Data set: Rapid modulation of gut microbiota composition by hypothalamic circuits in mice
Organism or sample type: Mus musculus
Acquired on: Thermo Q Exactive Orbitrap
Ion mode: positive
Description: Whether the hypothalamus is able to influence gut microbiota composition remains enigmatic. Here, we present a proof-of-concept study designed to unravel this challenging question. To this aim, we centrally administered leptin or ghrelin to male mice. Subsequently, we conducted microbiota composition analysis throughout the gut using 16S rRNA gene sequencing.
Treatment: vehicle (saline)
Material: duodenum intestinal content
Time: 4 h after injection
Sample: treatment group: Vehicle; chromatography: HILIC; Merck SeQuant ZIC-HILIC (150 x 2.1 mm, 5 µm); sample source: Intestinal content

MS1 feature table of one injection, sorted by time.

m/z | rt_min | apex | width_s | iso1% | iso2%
225.9595 | 0.10 | 5.6e4 | 45 | - | -
83.0629 | 0.16 | 4.3e5 | 46 | - | -
95.0635 | 0.16 | 5.4e4 | 48 | - | -
768.5538 | 0.16 | 4.3e4 | 45 | - | -
283.1749 | 0.16 | 3.0e4 | 48 | - | -
79.9898 | 0.21 | 3.1e5 | 23 | - | -
83.0807 | 0.32 | 1.4e5 | 20 | - | -
96.0637 | 0.38 | 3.6e5 | 16 | - | -
76.0394 | 0.48 | 2.7e5 | 23 | - | -
105.0423 | 0.54 | 9.3e5 | 43 | 5 | -
64.0160 | 0.54 | 7.8e5 | 43 | 3 | -
123.0553 | 0.54 | 5.1e5 | 42 | - | -
79.9898 | 0.54 | 3.2e5 | 23 | - | -
60.0811 | 0.54 | 2.7e5 | 52 | 6 | -
83.0802 | 0.54 | 1.7e5 | 19 | - | -
502.4978 | 0.54 | 4.2e4 | 69 | - | -
94.0526 | 0.59 | 4.1e5 | 19 | 14 | -
62.0603 | 0.59 | 1.4e5 | 46 | - | -
130.1087 | 0.59 | 3.7e4 | 23 | - | -
83.0578 | 0.65 | 4.3e5 | 26 | - | -
114.0621 | 0.65 | 3.7e4 | 29 | - | -
87.0552 | 0.65 | 2.8e4 | 48 | - | -
108.0682 | 0.70 | 5.9e5 | 19 | - | -
298.2737 | 0.70 | 2.4e5 | 10 | - | -
634.5401 | 0.86 | 1.4e6 | 10 | - | -
312.2895 | 0.86 | 5.2e5 | 24 | 17 | -
293.2474 | 0.86 | 4.4e5 | 13 | - | -
372.3106 | 0.92 | 1.5e6 | 10 | - | -
520.5083 | 0.92 | 1.1e6 | 13 | 37 | -
388.3055 | 0.92 | 1.0e6 | 10 | - | -
369.3514 | 0.92 | 9.1e5 | 13 | - | -
295.2267 | 0.92 | 6.4e5 | 10 | - | -
228.1958 | 0.92 | 6.3e5 | 17 | 11 | -
263.2369 | 0.92 | 5.9e5 | 10 | - | -
244.1907 | 0.92 | 4.9e5 | 17 | - | -
279.2318 | 0.92 | 4.7e5 | 17 | - | -
313.2735 | 0.92 | 3.6e5 | 20 | - | -
377.3218 | 0.92 | 1.3e5 | 24 | - | -
348.3107 | 0.92 | 6.8e4 | 20 | - | -
207.1593 | 0.98 | 1.4e6 | 20 | - | -
313.2372 | 0.98 | 9.3e5 | 10 | - | -
369.2634 | 0.98 | 7.9e5 | 20 | - | -
404.3004 | 0.98 | 6.3e5 | 10 | - | -
139.1119 | 0.98 | 4.3e5 | 10 | - | -
337.2373 | 0.98 | 3.7e5 | 14 | - | -
180.1020 | 0.98 | 3.5e5 | 17 | - | -
311.2216 | 0.98 | 3.1e5 | 14 | - | -
293.2110 | 0.98 | 2.9e5 | 17 | - | -
339.2530 | 0.98 | 2.9e5 | 14 | - | -
251.1852 | 0.98 | 2.8e5 | 20 | - | -
309.2059 | 0.98 | 2.6e5 | 14 | - | -
321.2422 | 0.98 | 2.4e5 | 14 | - | -
157.1224 | 0.98 | 2.0e5 | 14 | - | -
210.1126 | 0.98 | 1.9e5 | 17 | - | -
351.2168 | 0.98 | 1.9e5 | 14 | - | -
335.2214 | 0.98 | 1.7e5 | 10 | - | -
344.2428 | 0.98 | 1.7e5 | 14 | - | -
223.1693 | 0.98 | 1.2e5 | 14 | - | -
102.0550 | 0.98 | 1.2e5 | 40 | - | -
123.0803 | 0.98 | 1.1e5 | 30 | - | -
333.2060 | 0.98 | 1.1e5 | 17 | - | -
325.2008 | 0.98 | 1.0e5 | 17 | - | -
83.0496 | 0.98 | 8.7e4 | 17 | - | -
256.1753 | 1.03 | 1.1e6 | 20 | - | -
60.0447 | 1.03 | 9.5e5 | 14 | - | -
464.2823 | 1.03 | 7.2e5 | 17 | - | -
239.1488 | 1.03 | 6.8e5 | 20 | - | -
261.1267 | 1.03 | 6.6e5 | 10 | - | -
291.1701 | 1.03 | 4.6e5 | 10 | - | -
356.2536 | 1.03 | 4.0e5 | 17 | - | -
226.1438 | 1.03 | 3.8e5 | 10 | - | -
130.0499 | 1.03 | 3.8e5 | 20 | - | -
307.1651 | 1.03 | 3.8e5 | 10 | - | -
321.1476 | 1.03 | 2.8e5 | 10 | - | -
229.1546 | 1.03 | 2.4e5 | 20 | - | -
285.2170 | 1.03 | 2.0e5 | 27 | - | -
424.3050 | 1.03 | 1.9e5 | 24 | - | -
520.3309 | 1.03 | 1.6e5 | 20 | - | -
480.2779 | 1.03 | 1.5e5 | 14 | - | -
172.1332 | 1.03 | 8.6e4 | 27 | - | -
186.1489 | 1.03 | 7.8e4 | 14 | - | -
81.0255 | 1.03 | 5.0e4 | 37 | - | -
210.1489 | 1.09 | 1.1e6 | 17 | - | -
181.1336 | 1.09 | 1.0e6 | 10 | - | -
208.1333 | 1.09 | 2.0e5 | 14 | - | -
201.1234 | 1.15 | 1.0e6 | 17 | - | -
215.1390 | 1.15 | 1.0e6 | 17 | - | -
136.1121 | 1.15 | 3.1e5 | 14 | - | -
144.1020 | 1.15 | 2.9e5 | 27 | - | -
183.1492 | 1.15 | 2.5e5 | 10 | - | -
167.1179 | 1.15 | 1.7e5 | 14 | - | -
254.1749 | 1.15 | 6.6e4 | 37 | - | -
217.1182 | 1.20 | 3.2e5 | 17 | - | -
150.0914 | 1.20 | 9.6e4 | 23 | - | -
222.1487 | 1.20 | 7.6e4 | 33 | - | -
154.1227 | 1.20 | 4.4e4 | 20 | - | -
88.0393 | 1.26 | 8.9e5 | 26 | - | -
308.2218 | 1.26 | 3.7e5 | 14 | - | -
71.0605 | 1.26 | 3.0e5 | 10 | - | -
114.0914 | 1.26 | 2.7e5 | 30 | - | -
174.1277 | 1.26 | 2.6e5 | 20 | - | -
390.2846 | 1.26 | 2.5e5 | 13 | - | -
123.0853 | 1.26 | 2.3e5 | 17 | - | -
373.2582 | 1.26 | 2.1e5 | 13 | - | -
108.0808 | 1.26 | 7.7e4 | 30 | - | -
140.0818 | 1.26 | 3.5e4 | 20 | - | -
210.1124 | 1.31 | 1.4e6 | 13 | - | -
158.0964 | 1.31 | 8.6e5 | 13 | - | -
533.3257 | 1.31 | 7.8e5 | 16 | 28 | -
180.1018 | 1.31 | 5.1e5 | 13 | - | -
171.1491 | 1.31 | 4.9e5 | 16 | - | -
259.1651 | 1.31 | 3.9e5 | 32 | - | -
230.1385 | 1.31 | 3.6e5 | 13 | - | -
268.1540 | 1.31 | 3.5e5 | 17 | - | -
196.1331 | 1.31 | 3.4e5 | 13 | - | -
60.0811 | 1.31 | 2.8e5 | 138 | - | -
228.1593 | 1.31 | 2.5e5 | 13 | - | -
370.2691 | 1.31 | 2.5e5 | 30 | - | -
371.2426 | 1.31 | 2.4e5 | 13 | - | -
339.2525 | 1.31 | 2.2e5 | 13 | - | -
214.1437 | 1.31 | 2.1e5 | 17 | - | -
166.1226 | 1.31 | 1.9e5 | 20 | - | -
303.1688 | 1.31 | 1.9e5 | 13 | - | -
516.2991 | 1.31 | 1.7e5 | 13 | - | -
346.2587 | 1.31 | 1.7e5 | 16 | - | -
357.2632 | 1.31 | 1.6e5 | 16 | - | -
145.1335 | 1.31 | 1.6e5 | 127 | - | -
375.2739 | 1.31 | 1.4e5 | 13 | - | -
144.0807 | 1.31 | 1.2e5 | 23 | - | -
362.2533 | 1.31 | 1.1e5 | 13 | - | -
404.2645 | 1.31 | 8.8e4 | 24 | - | -
100.1120 | 1.31 | 8.1e4 | 183 | - | -
88.1120 | 1.31 | 7.6e4 | 20 | - | -
368.2428 | 1.31 | 7.6e4 | 13 | - | -
164.1071 | 1.31 | 7.5e4 | 16 | - | -
267.1715 | 1.31 | 7.0e4 | 75 | - | -
274.1647 | 1.31 | 6.6e4 | 26 | - | -
294.2273 | 1.31 | 6.6e4 | 127 | - | -
387.2376 | 1.31 | 6.1e4 | 13 | - | -
151.0866 | 1.31 | 6.1e4 | 45 | - | -
302.1960 | 1.31 | 5.2e4 | 13 | - | -
116.0706 | 1.37 | 1.3e6 | 124 | 5 | 21
154.0498 | 1.37 | 1.1e6 | 13 | - | -
346.1789 | 1.37 | 1.0e6 | 10 | - | -
242.1385 | 1.37 | 7.0e5 | 10 | - | -
102.0914 | 1.37 | 6.4e5 | 173 | - | -
64.0160 | 1.37 | 5.6e5 | 16 | - | -
105.0424 | 1.37 | 4.9e5 | 13 | - | -
174.1125 | 1.37 | 3.9e5 | 17 | - | -
129.0657 | 1.37 | 3.3e5 | 19 | - | -
243.1339 | 1.37 | 3.1e5 | 10 | - | -
79.9898 | 1.37 | 2.2e5 | 16 | - | -
129.1021 | 1.37 | 2.1e5 | 19 | - | -
83.0802 | 1.37 | 2.0e5 | 43 | - | -
120.0808 | 1.37 | 1.4e5 | 101 | - | -
228.1230 | 1.37 | 1.2e5 | 42 | - | -
253.1544 | 1.37 | 1.1e5 | 26 | - | -
200.1280 | 1.37 | 7.5e4 | 23 | - | -
75.0998 | 1.37 | 5.7e4 | 281 | - | -
126.0661 | 1.37 | 4.8e4 | 23 | - | -
81.0643 | 1.37 | 4.6e4 | 20 | - | -
130.1590 | 1.42 | 1.5e6 | 72 | - | -
151.0965 | 1.42 | 8.9e5 | 16 | - | -
563.2648 | 1.42 | 6.6e5 | 23 | - | -
168.1230 | 1.42 | 6.4e5 | 33 | - | -
67.0418 | 1.42 | 3.0e5 | 134 | - | -
182.0812 | 1.42 | 2.8e5 | 19 | - | -
239.1389 | 1.42 | 1.4e5 | 32 | - | -
160.0968 | 1.48 | 1.5e6 | 13 | - | -
245.1494 | 1.48 | 1.3e6 | 13 | - | -
356.2539 | 1.48 | 1.3e6 | 13 | - | -
158.0811 | 1.48 | 1.2e6 | 10 | - | -
270.1698 | 1.48 | 9.9e5 | 23 | - | -
372.2489 | 1.48 | 8.9e5 | 16 | - | -
297.1442 | 1.48 | 8.8e5 | 10 | - | -
149.0744 | 1.48 | 8.0e5 | 10 | - | -
231.1338 | 1.48 | 6.8e5 | 13 | - | -
424.3053 | 1.48 | 6.4e5 | 19 | - | -
286.1647 | 1.48 | 6.0e5 | 13 | - | -
176.0376 | 1.48 | 5.1e5 | 10 | - | -
273.1807 | 1.48 | 4.5e5 | 10 | - | -
244.1542 | 1.48 | 4.4e5 | 20 | - | -
204.1230 | 1.48 | 4.2e5 | 13 | - | -
212.1280 | 1.48 | 4.2e5 | 13 | - | -
83.0578 | 1.48 | 4.1e5 | 29 | - | -
287.1961 | 1.48 | 4.0e5 | 26 | - | -
186.1125 | 1.48 | 4.0e5 | 16 | - | -
142.0863 | 1.48 | 3.2e5 | 16 | - | -
177.0540 | 1.48 | 3.2e5 | 19 | - | -
143.0815 | 1.48 | 3.0e5 | 16 | - | -
376.2226 | 1.48 | 2.5e5 | 13 | - | -
214.1074 | 1.48 | 2.4e5 | 16 | - | -
238.1069 | 1.48 | 2.4e5 | 13 | - | -
392.2175 | 1.48 | 2.3e5 | 19 | - | -
140.0705 | 1.48 | 2.2e5 | 16 | - | -
211.1077 | 1.48 | 2.1e5 | 16 | - | -
154.0862 | 1.48 | 2.0e5 | 40 | - | -
257.1495 | 1.48 | 1.9e5 | 13 | - | -
224.1280 | 1.48 | 1.9e5 | 36 | - | -
170.0811 | 1.48 | 1.8e5 | 13 | - | -
301.1755 | 1.48 | 1.4e5 | 29 | - | -
152.0706 | 1.48 | 1.3e5 | 58 | - | -
240.1228 | 1.48 | 1.1e5 | 29 | - | -
164.0375 | 1.48 | 1.1e5 | 16 | - | -
258.1334 | 1.48 | 9.5e4 | 13 | - | -
369.3513 | 1.48 | 8.1e4 | 49 | - | -
134.0811 | 1.48 | 7.5e4 | 42 | - | -
122.0602 | 1.48 | 5.9e4 | 32 | - | -
119.0606 | 1.53 | 1.5e6 | 13 | - | -
112.0758 | 1.53 | 1.5e6 | 13 | - | -
79.0413 | 1.53 | 1.3e6 | 13 | - | -
146.0812 | 1.53 | 1.2e6 | 10 | - | -
344.2613 | 1.53 | 1.1e6 | 9 | - | -
344.2275 | 1.53 | 9.0e5 | 9 | - | -
115.0502 | 1.53 | 8.2e5 | 13 | - | -
80.0492 | 1.53 | 7.4e5 | 13 | - | -
328.2227 | 1.53 | 6.9e5 | 16 | - | -
132.0656 | 1.53 | 5.6e5 | 9 | - | -
439.2912 | 1.53 | 5.1e5 | 9 | - | -
215.1390 | 1.53 | 4.8e5 | 13 | - | -
243.1702 | 1.53 | 3.4e5 | 10 | - | -
358.2330 | 1.53 | 3.1e5 | 22 | 16 | -
401.2380 | 1.53 | 2.9e5 | 19 | - | -
196.0968 | 1.53 | 2.4e5 | 23 | - | -
188.0918 | 1.53 | 2.4e5 | 13 | - | -
225.1233 | 1.53 | 2.0e5 | 19 | - | -
293.1493 | 1.53 | 1.9e5 | 29 | - | -
117.1023 | 1.53 | 1.2e5 | 29 | - | -
314.2070 | 1.58 | 9.4e5 | 13 | - | -
217.1182 | 1.58 | 4.6e5 | 13 | - | -
443.2862 | 1.58 | 1.8e5 | 16 | - | -
83.0406 | 1.58 | 1.8e5 | 45 | - | -
469.3022 | 1.58 | 1.7e5 | 19 | - | -
269.1493 | 1.58 | 1.3e5 | 19 | - | -
128.0706 | 1.58 | 1.3e5 | 72 | - | -
208.0638 | 1.63 | 1.4e6 | 10 | - | -
152.1070 | 1.63 | 8.5e5 | 16 | - | -
388.2536 | 1.63 | 8.4e5 | 13 | 17 | -
246.1521 | 1.63 | 5.6e5 | 19 | - | -
325.2118 | 1.63 | 5.3e5 | 13 | - | -
302.1707 | 1.63 | 5.2e5 | 13 | - | -
126.0913 | 1.63 | 4.6e5 | 16 | - | -
360.2124 | 1.63 | 3.6e5 | 19 | - | -
170.1174 | 1.63 | 3.4e5 | 13 | - | -
344.2175 | 1.63 | 3.1e5 | 16 | - | -
802.6756 | 1.63 | 2.2e5 | 10 | 43 | -
406.2330 | 1.63 | 2.0e5 | 13 | - | -
445.2652 | 1.63 | 1.6e5 | 13 | - | -
128.1070 | 1.63 | 1.4e5 | 19 | - | -
387.2233 | 1.63 | 8.7e4 | 49 | - | -
121.0396 | 1.69 | 1.1e6 | 10 | - | -
718.5807 | 1.69 | 1.1e6 | 10 | 42 | -
357.1110 | 1.69 | 1.0e6 | 13 | - | -
255.0649 | 1.69 | 5.6e5 | 19 | - | -
230.1650 | 1.69 | 4.2e5 | 13 | - | -
427.2913 | 1.69 | 4.2e5 | 13 | - | -
202.1073 | 1.69 | 3.0e5 | 13 | - | -
212.1393 | 1.69 | 1.2e5 | 13 | - | -
299.1388 | 1.69 | 1.0e5 | 23 | - | -
146.9803 | 1.74 | 8.4e5 | 56 | - | -
198.1124 | 1.74 | 6.8e5 | 13 | - | -
227.1752 | 1.74 | 4.6e5 | 13 | - | -
290.1165 | 1.74 | 3.4e5 | 10 | - | -
415.2545 | 1.74 | 3.2e5 | 13 | - | -
473.2424 | 1.74 | 1.9e5 | 13 | - | -
542.3545 | 1.74 | 1.8e5 | 10 | - | -
417.2160 | 1.74 | 1.6e5 | 19 | - | -
285.1441 | 1.74 | 9.6e4 | 16 | - | -
372.2128 | 1.74 | 9.4e4 | 13 | - | -
172.1332 | 1.74 | 8.4e4 | 19 | - | -
346.1969 | 1.80 | 1.5e6 | 13 | - | -
187.1077 | 1.80 | 1.2e6 | 16 | 9 | -
432.2799 | 1.80 | 7.1e5 | 13 | - | -
486.2379 | 1.80 | 7.0e5 | 10 | - | -
533.3256 | 1.80 | 6.6e5 | 32 | - | -
290.1418 | 1.80 | 5.2e5 | 19 | - | -
484.3630 | 1.80 | 3.1e5 | 16 | 29 | -
187.1441 | 1.80 | 2.1e5 | 10 | - | -
348.1583 | 1.80 | 1.1e5 | 36 | - | -
314.1706 | 1.80 | 9.7e4 | 26 | - | -
287.1599 | 1.80 | 9.4e4 | 65 | - | -
110.0601 | 1.80 | 9.2e4 | 49 | - | -
203.1390 | 1.80 | 8.8e4 | 45 | - | -
411.2596 | 1.80 | 8.6e4 | 16 | - | -
197.0920 | 1.80 | 8.5e4 | 36 | - | -
106.0524 | 1.80 | 7.7e4 | 49 | - | -
197.1285 | 1.80 | 4.1e4 | 33 | - | -
80.0369 | 1.80 | 3.8e4 | 127 | - | -
464.3003 | 1.85 | 1.2e6 | 13 | - | -
178.0896 | 1.85 | 1.2e6 | 10 | - | -
154.0498 | 1.85 | 9.9e5 | 13 | - | -
261.1442 | 1.85 | 6.8e5 | 13 | - | -
245.1493 | 1.85 | 5.6e5 | 13 | - | -
184.0968 | 1.85 | 3.7e5 | 23 | - | -
243.1337 | 1.85 | 3.4e5 | 16 | - | -
227.1389 | 1.85 | 3.4e5 | 16 | - | -
98.0601 | 1.85 | 3.3e5 | 134 | - | -
390.2351 | 1.85 | 2.1e5 | 13 | - | -
185.0921 | 1.85 | 1.9e5 | 16 | - | -
127.0866 | 1.85 | 1.9e5 | 39 | - | -
540.3353 | 1.85 | 1.8e5 | 13 | - | -
102.0550 | 1.85 | 1.7e5 | 16 | - | -
127.0502 | 1.85 | 1.4e5 | 13 | - | -
167.0814 | 1.85 | 1.3e5 | 42 | - | -
265.1545 | 1.85 | 1.2e5 | 10 | - | -
238.1185 | 1.85 | 8.5e4 | 13 | - | -
512.3435 | 1.85 | 8.4e4 | 42 | - | -
283.1649 | 1.85 | 6.1e4 | 19 | - | -
200.1281 | 1.85 | 4.6e4 | 23 | - | -
373.2077 | 1.91 | 1.3e6 | 10 | 22 | -
176.0376 | 1.91 | 1.3e6 | 13 | - | -
199.1077 | 1.91 | 1.3e6 | 13 | - | -
291.1547 | 1.91 | 7.6e5 | 13 | - | -
330.2019 | 1.91 | 7.4e5 | 13 | - | -
114.0550 | 1.91 | 6.1e5 | 13 | - | -
190.0896 | 1.91 | 6.0e5 | 10 | - | -
181.0971 | 1.91 | 5.0e5 | 13 | - | -
385.2440 | 1.91 | 4.8e5 | 13 | - | -
360.1946 | 1.91 | 4.6e5 | 16 | - | -
190.0532 | 1.91 | 4.6e5 | 13 | - | -
500.3074 | 1.91 | 4.1e5 | 10 | - | -
277.1217 | 1.91 | 3.8e5 | 19 | - | -
247.1286 | 1.91 | 3.5e5 | 16 | - | -
130.0612 | 1.91 | 2.9e5 | 13 | - | -
358.1968 | 1.91 | 2.8e5 | 13 | - | -
215.1389 | 1.91 | 2.5e5 | 13 | - | -
154.0618 | 1.91 | 2.4e5 | 13 | - | -
295.0777 | 1.91 | 2.1e5 | 13 | - | -
209.0920 | 1.91 | 1.9e5 | 36 | - | -
230.1021 | 1.91 | 1.7e5 | 13 | - | -
470.2968 | 1.91 | 1.7e5 | 16 | - | -
138.0550 | 1.91 | 1.5e5 | 10 | - | -
141.1135 | 1.91 | 1.5e5 | 72 | - | -
168.0655 | 1.91 | 1.4e5 | 19 | - | -
124.1001 | 1.91 | 1.3e5 | 29 | - | -
248.0585 | 1.91 | 1.3e5 | 13 | - | -
273.1443 | 1.91 | 1.3e5 | 10 | - | -
241.1181 | 1.91 | 1.1e5 | 26 | - | -
272.1313 | 1.91 | 1.1e5 | 13 | - | -
121.0648 | 1.91 | 1.0e5 | 23 | - | -
232.1179 | 1.91 | 9.9e4 | 23 | - | -
364.1865 | 1.91 | 8.5e4 | 16 | - | -
142.1226 | 1.91 | 8.2e4 | 29 | - | -
88.1120 | 1.91 | 6.8e4 | 153 | - | -
284.1602 | 1.91 | 5.3e4 | 19 | - | -
136.0757 | 1.91 | 5.3e4 | 49 | - | -
149.0710 | 1.91 | 5.1e4 | 33 | - | -
300.1915 | 1.96 | 1.4e6 | 13 | - | -
314.2070 | 1.96 | 1.1e6 | 13 | - | -
286.1759 | 1.96 | 1.0e6 | 13 | - | -
263.1027 | 1.96 | 8.0e5 | 13 | - | -
96.0444 | 1.96 | 6.4e5 | 10 | - | -
212.0708 | 1.96 | 4.5e5 | 13 | - | -
255.1337 | 1.96 | 4.2e5 | 19 | - | -
88.0757 | 1.96 | 4.0e5 | 117 | - | -
476.3064 | 1.96 | 3.5e5 | 13 | - | -
242.1496 | 1.96 | 3.2e5 | 13 | - | -
155.0815 | 1.96 | 3.1e5 | 13 | - | -
213.1233 | 1.96 | 3.0e5 | 23 | - | -
316.1864 | 1.96 | 2.7e5 | 16 | - | -
176.0740 | 1.96 | 2.5e5 | 10 | - | -
225.1232 | 1.96 | 1.8e5 | 16 | - | -
194.1037 | 1.96 | 1.7e5 | 10 | - | -
148.0426 | 1.96 | 1.5e5 | 19 | - | -
501.3348 | 1.96 | 1.3e5 | 13 | - | -
229.1181 | 1.96 | 1.2e5 | 29 | - | -
169.0971 | 1.96 | 1.0e5 | 62 | - | -
431.2320 | 1.96 | 1.0e5 | 13 | - | -
413.2391 | 1.96 | 9.9e4 | 29 | - | -
257.1493 | 1.96 | 9.5e4 | 16 | - | -
340.2225 | 1.96 | 7.1e4 | 16 | - | -
515.2861 | 1.96 | 4.8e4 | 43 | - | -
109.0716 | 1.96 | 4.6e4 | 95 | - | -
227.1024 | 1.96 | 3.7e4 | 29 | - | -
173.1285 | 2.01 | 7.6e5 | 13 | - | -
292.1387 | 2.01 | 3.7e5 | 10 | - | -
429.2705 | 2.01 | 3.6e5 | 29 | 26 | -
417.2339 | 2.01 | 3.5e5 | 13 | - | -
172.0967 | 2.01 | 3.4e5 | 19 | - | -
344.2177 | 2.01 | 2.5e5 | 13 | - | -
138.0913 | 2.01 | 1.9e5 | 72 | - | -
328.1862 | 2.01 | 1.7e5 | 26 | - | -
340.1863 | 2.01 | 1.3e5 | 16 | - | -
166.1226 | 2.01 | 1.2e5 | 19 | - | -
188.0740 | 2.01 | 8.8e4 | 13 | - | -
332.1627 | 2.01 | 8.0e4 | 20 | - | -
131.1179 | 2.01 | 7.9e4 | 42 | - | -
510.3277 | 2.01 | 7.6e4 | 16 | - | -
399.2237 | 2.01 | 6.8e4 | 16 | - | -
168.1019 | 2.01 | 6.2e4 | 33 | - | -
148.1121 | 2.01 | 5.7e4 | 16 | - | -
288.1553 | 2.01 | 4.6e4 | 20 | - | -
844.6865 | 2.07 | 1.2e6 | 13 | 61 | 22
170.0811 | 2.07 | 1.2e6 | 13 | - | -
480.3316 | 2.07 | 8.8e5 | 13 | 30 | -
190.1073 | 2.07 | 7.0e5 | 23 | - | -
155.1178 | 2.07 | 5.2e5 | 39 | - | -
425.2392 | 2.07 | 4.9e5 | 13 | - | -
123.0476 | 2.07 | 4.2e5 | 13 | - | -
123.0854 | 2.07 | 3.4e5 | 16 | - | -
